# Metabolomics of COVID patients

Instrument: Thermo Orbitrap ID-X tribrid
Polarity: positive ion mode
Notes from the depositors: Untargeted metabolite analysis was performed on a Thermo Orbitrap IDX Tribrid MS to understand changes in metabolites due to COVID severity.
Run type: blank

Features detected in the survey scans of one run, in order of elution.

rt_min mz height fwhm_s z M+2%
12.96 132.9583 2.0e6 12 - -
12.96 134.9965 1.2e6 45 - -
12.97 106.9639 1.8e6 2 - -
12.97 207.0992 1.5e5 37 - -
12.98 338.3419 8.1e5 27 1 -
12.99 267.1569 1.6e5 8 - -
13.00 116.9483 1.8e6 76 - -
13.00 123.0417 1.5e5 79 - -
13.01 149.0121 2.3e6 8 - -
13.01 106.9639 2.0e6 3 - -
13.01 559.5174 2.5e5 11 - -
13.01 255.1567 1.6e5 22 - -
13.02 118.9791 1.9e6 20 - -
13.02 181.0472 1.4e5 70 - -
13.02 347.1252 1.4e5 6 - -
13.02 118.9638 1.2e6 6 - -
13.02 537.5355 9.4e5 14 1 -
13.02 211.1328 1.4e5 2 - -
13.03 91.0544 1.5e5 22 - -
13.04 241.1436 1.7e5 16 - -
13.04 199.0577 1.4e5 54 - -
13.05 70.9806 2.8e6 2 - -
13.06 88.1123 2.2e5 51 - -
13.06 279.1019 1.6e5 14 - -
13.08 179.1066 1.9e5 8 - -
13.08 241.1408 1.4e5 2 - -
13.09 183.1015 2.3e5 9 - -
13.10 106.9639 2.0e6 4 - -
13.10 101.0962 1.1e6 14 - -
13.10 132.9583 1.8e6 5 - -
13.10 348.2381 1.8e5 10 - -
13.12 122.9749 1.1e6 18 - -
13.13 132.9583 2.1e6 2 - -
13.13 118.9639 1.3e6 5 - -
13.13 134.9965 1.1e6 27 - -
13.13 104.9482 1.1e6 10 - -
13.14 139.0753 2.1e5 8 - -
13.14 299.0803 1.5e5 35 - -
13.14 369.3515 1.1e6 119 - -
13.16 70.9807 2.7e6 3 - -
